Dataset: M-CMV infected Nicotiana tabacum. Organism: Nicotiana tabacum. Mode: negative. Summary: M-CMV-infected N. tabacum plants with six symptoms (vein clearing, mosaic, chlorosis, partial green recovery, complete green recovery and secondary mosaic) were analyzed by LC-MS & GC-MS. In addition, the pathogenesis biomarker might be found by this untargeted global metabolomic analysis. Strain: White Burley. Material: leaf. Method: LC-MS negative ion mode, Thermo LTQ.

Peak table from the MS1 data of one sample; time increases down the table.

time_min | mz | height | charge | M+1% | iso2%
5.56 | 783.8 | 1.7e3 | - | - | -
5.57 | 701.7 | 4.1e3 | - | - | -
5.57 | 725.6 | 3.7e3 | - | - | -
5.57 | 552.7 | 3.2e3 | - | - | -
5.57 | 651.8 | 3.2e3 | - | - | -
5.57 | 688.7 | 3.1e3 | - | - | -
5.57 | 890.4 | 2.7e3 | - | - | -
5.57 | 806.1 | 2.2e3 | - | - | -
5.57 | 616.5 | 2.1e3 | - | - | -
5.57 | 94.1 | 2.1e3 | - | - | -
5.58 | 557.1 | 5.1e3 | - | - | -
5.58 | 728.5 | 4.5e3 | - | - | -
5.58 | 758.8 | 4.2e3 | - | - | -
5.58 | 756.5 | 4.0e3 | - | - | -
5.58 | 901.2 | 3.7e3 | - | - | -
5.58 | 702.7 | 3.7e3 | - | - | -
5.58 | 901.9 | 3.4e3 | - | - | -
5.58 | 803.8 | 3.2e3 | - | - | -
5.58 | 806.7 | 3.1e3 | 1 | 63 | -
5.58 | 909.2 | 2.7e3 | - | - | -
5.58 | 869.7 | 2.4e3 | - | - | -
5.58 | 679.6 | 2.4e3 | - | - | -
5.58 | 961.2 | 2.0e3 | - | - | -
5.58 | 187.2 | 6.5e3 | - | - | -
5.58 | 425.4 | 4.2e3 | - | - | -
5.58 | 955.4 | 4.1e3 | - | - | -
5.58 | 902.5 | 3.9e3 | - | - | -
5.58 | 726.7 | 3.7e3 | - | - | -
5.58 | 968.6 | 3.7e3 | 1 | 94 | -
5.58 | 815.1 | 3.6e3 | - | - | -
5.58 | 537.7 | 3.3e3 | - | - | -
5.58 | 899.2 | 2.4e3 | - | - | -
5.58 | 802.5 | 2.2e3 | - | - | -
5.58 | 967.6 | 2.2e3 | - | - | -
5.58 | 865.7 | 2.0e3 | - | - | -
5.58 | 617.3 | 1.9e3 | - | - | -
5.58 | 821.7 | 1.8e3 | - | - | -
5.58 | 979.7 | 1.6e3 | - | - | -
5.58 | 995.6 | 1.5e3 | - | - | -
5.58 | 209.3 | 1.0e3 | - | - | -
5.59 | 885.4 | 5.3e3 | - | - | -
5.59 | 817.2 | 5.2e3 | - | - | -
5.59 | 172.3 | 4.7e3 | - | - | -
5.59 | 983.1 | 2.7e3 | - | - | -
5.59 | 985.7 | 2.3e3 | 1 | 60 | -
5.59 | 120.1 | 1.7e3 | - | - | -
5.59 | 841.5 | 1.7e3 | - | - | -
5.59 | 895.6 | 1.3e3 | - | - | -
5.60 | 889.4 | 5.7e3 | - | - | -
5.60 | 844.9 | 3.4e3 | - | - | -
5.60 | 449.6 | 3.1e3 | - | - | -
5.60 | 828.9 | 2.9e3 | - | - | -
5.60 | 372.2 | 2.8e3 | - | - | -
5.60 | 975.4 | 2.0e3 | - | - | -
5.60 | 197.1 | 1.4e3 | - | - | -
5.60 | 981.5 | 1.3e3 | - | - | -
5.61 | 688.9 | 3.1e3 | - | - | -
5.61 | 752.2 | 2.4e3 | - | - | -
5.61 | 827.3 | 2.2e3 | - | - | -
5.61 | 843.9 | 2.2e3 | - | - | -
5.61 | 979.3 | 1.9e3 | - | - | -
5.61 | 685.9 | 1.7e3 | - | - | -
5.61 | 663.8 | 1.7e3 | - | - | -
5.61 | 251.3 | 1.2e3 | - | - | -
5.61 | 578.4 | 5.2e3 | 1 | 48 | -
5.61 | 669.6 | 3.9e3 | - | - | -
5.61 | 738.7 | 3.6e3 | 1 | 62 | -
5.61 | 857.6 | 2.7e3 | - | - | -
5.61 | 387.0 | 2.0e3 | - | - | -
5.61 | 139.1 | 2.0e3 | - | - | -
5.61 | 391.1 | 1.8e3 | - | - | -
5.61 | 609.1 | 1.7e3 | - | - | -
5.61 | 671.8 | 1.6e3 | - | - | -
5.61 | 705.5 | 1.4e3 | - | - | -
5.61 | 80.9 | 1.4e3 | - | - | -
5.62 | 592.4 | 5.1e3 | - | - | -
5.62 | 863.4 | 4.8e3 | - | - | -
5.62 | 727.1 | 3.4e3 | - | - | -
5.62 | 856.7 | 2.5e3 | - | - | -
5.62 | 797.6 | 2.5e3 | - | - | -
5.62 | 107.9 | 9.9e2 | - | - | -
5.63 | 676.8 | 4.4e3 | - | - | -
5.63 | 845.7 | 4.0e3 | - | - | -
5.63 | 591.5 | 3.7e3 | - | - | -
5.63 | 637.0 | 2.7e3 | - | - | -
5.63 | 989.4 | 2.4e3 | - | - | -
5.63 | 613.4 | 2.2e3 | - | - | -
5.63 | 174.1 | 2.1e3 | - | - | -
5.63 | 666.7 | 2.1e3 | - | - | -
5.63 | 188.2 | 2.0e3 | - | - | -
5.63 | 249.3 | 1.8e3 | - | - | -
5.63 | 967.5 | 2.5e3 | - | - | -
5.63 | 980.7 | 2.2e3 | - | - | -
5.63 | 264.4 | 2.1e3 | - | - | -
5.63 | 984.6 | 1.7e3 | - | - | -
5.63 | 983.9 | 1.7e3 | - | - | -
5.64 | 263.4 | 5.5e3 | - | - | -
5.64 | 358.0 | 4.6e3 | - | - | -
5.64 | 853.5 | 3.6e3 | - | - | -
5.64 | 160.3 | 3.3e3 | - | - | -
